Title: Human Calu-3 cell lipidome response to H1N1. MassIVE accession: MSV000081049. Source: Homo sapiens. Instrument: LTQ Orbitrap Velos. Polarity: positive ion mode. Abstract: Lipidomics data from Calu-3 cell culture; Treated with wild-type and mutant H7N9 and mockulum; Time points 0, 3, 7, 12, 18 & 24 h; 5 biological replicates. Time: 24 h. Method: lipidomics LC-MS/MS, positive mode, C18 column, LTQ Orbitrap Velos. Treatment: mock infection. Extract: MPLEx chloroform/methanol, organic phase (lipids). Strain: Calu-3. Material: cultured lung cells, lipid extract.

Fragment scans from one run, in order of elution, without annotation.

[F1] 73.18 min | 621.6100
282.255 433
297.290 208
309.367 496
320.380 254
338.392 282
347.393 289
363.375 320
364.313 999
375.432 287
381.291 224

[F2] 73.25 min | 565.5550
183.155 197
211.259 282
225.102 693
253.302 570
263.289 262
281.352 934
297.330 320
309.372 999
505.291 424
547.562 362

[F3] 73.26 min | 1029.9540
508.513 656
563.151 640
695.896 852
729.634 562
746.876 777
773.823 930
994.984 637
999.902 539
1011.073 999
1013.000 724

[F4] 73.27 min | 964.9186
577.551 160
578.627 480
579.607 798
606.713 167
663.763 280
664.707 429
665.647 794
690.552 864
691.765 999
948.088 167

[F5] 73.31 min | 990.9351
578.556 352
579.620 204
604.596 380
605.580 320
689.706 357
690.685 943
691.667 999
716.710 202
717.678 294
973.949 383

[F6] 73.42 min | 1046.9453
426.132 186
652.609 205
701.817 676
736.856 259
761.838 225
763.703 684
764.698 420
932.807 199
935.973 160
1029.636 999

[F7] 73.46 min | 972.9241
575.651 599
576.444 501
603.653 584
604.646 925
689.766 689
690.771 754
716.866 999
805.133 446
954.881 967
955.928 627

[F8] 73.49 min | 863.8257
347.031 269
387.201 264
414.114 230
545.418 212
608.459 423
681.806 373
794.829 205
845.082 267
846.149 318
854.120 999

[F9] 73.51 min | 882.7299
262.013 437
601.759 378
727.802 370
838.115 631
839.365 408
845.041 448
847.865 468
861.083 408
864.673 542
865.502 999

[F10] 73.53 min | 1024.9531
675.759 116
676.762 144
677.857 154
965.152 81
969.039 93
979.897 74
992.433 115
1006.187 272
1007.160 321
1007.985 999

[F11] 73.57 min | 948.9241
563.649 51
564.645 77
565.710 55
648.831 187
649.667 239
673.862 58
674.694 264
675.742 566
931.104 89
931.925 999

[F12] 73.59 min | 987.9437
388.133 211
452.100 197
688.767 999
929.436 294
951.885 433
954.945 202
969.280 375
970.757 775
971.776 611
972.600 206

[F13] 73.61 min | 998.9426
631.610 371
742.986 398
779.560 326
940.851 715
961.838 357
969.984 421
980.340 678
981.294 812
981.996 999
997.427 450

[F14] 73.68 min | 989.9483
605.542 377
670.769 377
685.625 344
689.838 598
690.798 999
854.962 663
928.784 376
953.066 416
963.183 382
971.868 811

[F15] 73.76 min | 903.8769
426.266 73
604.761 157
619.660 55
621.702 58
647.707 999
748.020 172
845.802 98
863.179 69
868.231 117
876.755 117

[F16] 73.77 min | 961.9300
299.349 230
577.324 278
663.704 646
689.746 533
709.619 239
769.071 339
779.730 319
880.618 999
945.998 300
954.143 437

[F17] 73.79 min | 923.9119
623.743 192
648.769 159
649.812 246
650.700 583
678.648 186
724.545 170
888.997 147
904.782 161
906.011 999
906.928 831

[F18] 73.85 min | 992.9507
577.602 314
578.591 831
579.598 659
606.716 282
690.755 271
691.710 543
692.709 746
693.740 999
718.850 497
719.725 702

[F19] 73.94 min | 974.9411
647.802 775
661.607 349
675.772 448
692.861 368
911.612 369
916.996 417
938.055 668
949.215 501
956.415 545
957.149 999

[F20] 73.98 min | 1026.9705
615.704 60
659.697 161
676.819 117
677.846 234
727.818 73
967.014 57
984.666 64
1008.492 162
1009.302 271
1009.967 999

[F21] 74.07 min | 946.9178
548.434 140
574.604 176
619.593 144
621.698 140
647.849 216
886.919 203
900.316 157
912.984 212
928.751 999
929.762 543

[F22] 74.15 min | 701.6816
233.257 128
261.301 118
289.254 233
307.332 399
363.383 181
373.413 600
391.380 999
401.416 482
419.436 666
683.756 191

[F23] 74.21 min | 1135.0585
642.872 316
1023.044 314
1073.112 384
1079.173 427
1090.161 344
1091.907 476
1117.233 999
1118.359 995
1126.321 459
1133.165 824

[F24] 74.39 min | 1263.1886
830.814 193
1202.411 235
1204.350 264
1205.357 338
1224.333 187
1233.823 244
1246.308 413
1247.319 999
1249.503 213
1255.249 424

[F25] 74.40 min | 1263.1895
469.547 382
897.733 373
1151.339 374
1173.274 309
1213.510 449
1220.502 484
1234.513 363
1244.271 318
1245.337 984
1246.306 999

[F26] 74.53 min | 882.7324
184.024 999
599.622 79
600.625 50
614.555 38
616.551 56
626.522 27
739.131 21
846.335 21
864.697 93
865.869 49

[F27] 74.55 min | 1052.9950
720.423 242
880.736 171
942.029 229
943.136 165
969.056 227
1009.413 498
1010.276 242
1021.832 372
1035.111 999
1035.920 321

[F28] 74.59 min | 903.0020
575.648 84
577.634 53
601.623 69
603.544 999
605.602 61
629.649 70
843.741 58
867.866 49
884.701 67
885.805 392

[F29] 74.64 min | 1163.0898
672.856 254
907.120 313
1103.496 203
1111.299 282
1119.099 383
1120.344 314
1127.576 234
1145.389 999
1146.518 198
1148.338 362

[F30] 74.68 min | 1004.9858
620.704 166
621.680 174
649.773 262
677.803 223
705.829 276
730.890 156
731.687 391
986.303 156
987.270 216
988.053 999
